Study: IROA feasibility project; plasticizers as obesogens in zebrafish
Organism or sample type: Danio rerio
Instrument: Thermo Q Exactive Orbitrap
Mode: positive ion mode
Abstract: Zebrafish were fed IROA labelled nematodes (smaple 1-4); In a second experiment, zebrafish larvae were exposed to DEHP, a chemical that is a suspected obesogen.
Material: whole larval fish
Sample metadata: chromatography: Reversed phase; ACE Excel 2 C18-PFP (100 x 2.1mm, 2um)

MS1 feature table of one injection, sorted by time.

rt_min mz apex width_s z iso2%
0.69 151.087 1.4e5 2 - -
0.69 128.006 1.3e5 2 - -
0.69 175.471 1.0e5 2 - -
0.69 156.995 9.7e4 2 - -
0.69 323.032 9.4e4 2 - -
0.69 87.055 9.0e4 2 - -
0.69 252.918 8.8e4 2 - -
0.69 284.078 8.4e4 2 - -
0.69 196.118 8.3e4 1 - -
0.69 112.006 7.0e4 3 - -
0.69 162.019 6.1e4 1 - -
0.69 175.971 6.1e4 2 - -
0.69 107.493 5.3e4 3 - -
0.69 239.935 5.0e4 2 - -
0.69 257.124 4.9e4 1 - -
0.69 210.932 4.7e4 3 - -
0.69 179.514 4.6e4 2 - -
0.69 421.009 4.6e4 1 - -
0.69 207.005 4.4e4 2 - -
0.69 220.130 3.9e4 2 - -
0.69 122.081 3.9e4 1 - -
0.69 121.012 2.0e5 2 - -
0.69 271.059 1.6e5 3 - -
0.69 275.933 1.1e5 2 - -
0.69 223.963 1.1e5 3 - -
0.69 176.962 9.8e4 2 - -
0.69 113.107 9.3e4 2 - -
0.69 140.011 8.7e4 2 - -
0.69 109.029 8.5e4 4 - -
0.69 100.989 8.4e4 2 - -
0.69 218.983 8.4e4 3 - -
0.69 200.947 7.4e4 3 - -
0.69 243.026 7.1e4 2 - -
0.69 273.047 6.9e4 2 - -
0.69 211.940 6.3e4 3 - -
0.69 217.959 6.0e4 3 - -
0.69 295.904 5.2e4 2 - -
0.69 291.907 5.2e4 2 - -
0.69 231.064 5.0e4 1 - -
0.69 191.999 4.7e4 2 - -
0.69 182.936 4.6e4 3 - -
0.69 130.509 4.5e4 2 - -
0.69 116.498 4.5e4 3 - -
0.69 407.918 4.4e4 2 - -
0.69 149.487 4.3e4 2 - -
0.69 198.987 4.1e4 2 - -
0.69 128.998 3.9e4 2 - -
0.69 234.908 3.8e4 2 - -
0.69 332.884 3.8e4 1 - -
0.69 116.011 1.7e5 3 - -
0.69 216.062 1.2e5 2 - -
0.69 329.942 1.1e5 2 1 -
0.69 170.011 1.0e5 2 - -
0.69 145.061 6.6e4 3 - -
0.69 258.924 5.3e4 2 - -
0.69 190.082 4.7e4 4 - -
0.69 132.520 4.4e4 2 - -
0.70 131.930 1.1e5 3 - -
0.70 195.003 4.9e4 2 - -
0.70 171.005 4.6e4 3 - -
0.70 163.071 3.2e5 3 - -
0.70 173.021 2.6e5 2 - -
0.70 74.024 1.2e5 3 - -
0.70 229.906 6.3e4 2 - -
0.70 190.003 5.2e4 4 - -
0.71 172.957 2.4e5 2 - -
0.71 261.037 1.9e5 3 - -
0.71 149.940 6.8e4 3 - -
0.71 283.000 5.0e4 2 - -
0.71 237.057 4.3e4 3 - -
0.71 129.066 4.0e4 5 - -
0.71 106.086 3.1e5 2 - -
0.71 148.073 2.6e5 2 - -
0.71 101.071 2.0e5 3 - -
0.71 119.082 1.6e5 2 - -
0.71 89.035 1.5e5 6 - -
0.71 170.092 1.0e5 2 - -
0.71 231.028 1.0e5 2 - -
0.71 206.124 6.6e4 1 - -
0.71 185.032 5.8e4 2 - -
0.71 233.026 4.7e4 3 - -
0.71 131.081 3.9e4 13 - -
0.71 186.999 3.0e5 3 - -
0.71 74.060 2.9e5 3 - -
0.71 140.995 6.8e4 3 - -
0.71 316.995 5.3e4 2 - -
0.71 76.076 4.3e4 2 - -
0.72 269.018 2.6e5 2 - -
0.72 142.047 1.1e5 2 - -
0.72 93.065 5.6e4 2 - -
0.72 240.018 5.0e4 2 - -
0.72 265.022 1.9e5 2 1 -
0.72 168.006 7.7e4 2 - -
0.72 129.055 6.1e4 3 - -
0.72 132.054 5.2e4 4 - -
0.72 141.032 4.5e4 1 - -
0.72 208.981 4.3e4 3 - -
0.72 183.087 4.3e4 2 - -
0.72 177.086 3.9e4 2 - -
0.72 187.058 3.8e4 2 - -
0.72 159.001 3.8e4 2 - -
0.73 180.087 3.0e5 3 1 -
0.73 145.049 2.5e5 2 1 -
0.73 85.028 2.3e5 3 - -
0.73 119.018 6.7e4 2 - -
0.73 219.026 5.1e4 3 - -
0.73 130.526 2.7e5 2 - -
0.73 127.039 2.2e5 4 - -
0.73 151.039 1.9e5 2 2 -
0.73 148.536 1.3e5 2 - -
0.73 163.060 1.1e5 3 - -
0.73 128.023 9.2e4 2 - -
0.73 152.037 5.7e4 3 - -
0.73 280.995 5.2e4 2 - -
0.73 142.496 4.6e4 2 - -
0.73 115.039 3.8e4 4 - -
0.73 140.033 1.2e5 2 - -
0.73 285.118 6.4e4 3 - -
0.73 131.542 3.9e4 1 - -
0.74 149.057 8.9e4 2 - -
0.74 167.092 4.4e4 2 - -
0.74 84.044 3.2e5 4 1 -
0.74 98.512 3.0e5 3 - -
0.74 119.045 5.7e4 3 - -
0.74 99.513 5.0e4 3 - -
0.74 164.029 4.8e4 2 - -
0.74 169.045 4.7e4 3 - -
0.74 284.105 4.5e4 1 - -
0.74 161.526 3.9e4 2 - -
0.75 83.022 1.5e5 4 - -
0.75 142.976 9.8e4 2 - -
0.75 160.987 9.4e4 2 - -
0.75 326.107 7.6e4 2 - -
0.75 204.017 5.4e4 3 - -
0.75 234.108 5.3e4 5 - -
0.75 229.031 4.3e4 2 - -
0.75 157.537 4.2e4 2 - -
0.75 189.039 4.0e4 3 - -
0.75 224.076 3.8e4 2 - -
0.75 121.072 2.6e5 2 - -
0.75 177.062 9.8e4 2 - -
0.75 204.097 6.0e4 3 - -
0.75 216.073 5.8e4 2 - -
0.75 131.034 5.6e4 2 - -
0.75 184.003 5.5e4 2 - -
0.75 134.081 4.7e4 3 - -
0.75 75.026 3.9e4 6 - -
0.75 221.076 4.0e4 2 - -
0.76 149.027 1.5e5 2 - -
0.76 189.134 1.3e5 3 - -
0.76 124.526 4.3e4 4 - -
0.76 188.035 2.9e5 2 - -
0.76 198.084 9.3e4 2 - -
0.76 191.066 6.7e4 2 - -
0.76 204.086 5.6e4 10 - -
0.76 173.042 5.3e4 3 - -
0.76 164.109 3.9e4 2 - -
0.77 76.076 1.7e5 2 - -
0.77 136.097 1.0e5 2 - -
0.77 248.087 6.1e4 3 - -
0.77 177.007 2.7e5 2 - -
0.77 365.105 2.3e5 2 1 -
0.77 112.028 1.3e5 2 - -
0.77 192.979 1.2e5 2 - -
0.77 107.031 9.1e4 2 - -
0.77 207.097 8.6e4 3 - -
0.77 237.062 6.7e4 2 - -
0.77 93.020 4.9e4 2 - -
0.78 360.150 2.9e5 2 1 -
0.78 93.055 1.6e5 2 - -
0.78 200.044 1.5e5 3 2 -
0.78 75.044 6.8e4 2 - -
0.78 164.128 2.2e5 2 1 -
0.78 177.134 1.3e5 2 1 -
0.78 220.557 7.0e4 2 - -
0.78 158.040 4.5e4 3 - -
0.78 126.972 4.0e4 93 - -
0.78 143.063 4.0e4 2 - -
0.78 482.185 3.9e4 1 - -
0.78 175.143 1.7e5 1 - -
0.78 168.990 7.3e4 3 - -
0.78 102.536 4.0e4 6 - -
0.79 86.060 1.2e5 3 - -
0.79 332.095 5.3e4 2 - -
0.79 87.044 1.7e5 3 - -
0.79 356.076 1.5e5 3 - -
0.79 195.047 1.4e5 3 - -
0.79 292.103 7.6e4 3 - -
0.79 273.120 6.7e4 2 - -
0.79 205.081 6.3e4 3 - -
0.79 274.092 5.8e4 3 - -
0.79 183.539 5.7e4 2 - -
0.79 134.117 4.6e4 1 - -
0.79 172.082 4.3e4 2 - -
0.79 291.130 4.3e4 3 - -
0.79 281.207 4.3e4 1 - -
0.79 128.521 1.5e5 2 - -
0.79 116.046 1.1e5 2 - -
0.79 181.033 9.2e4 2 - -
0.79 180.990 9.0e4 26 - -
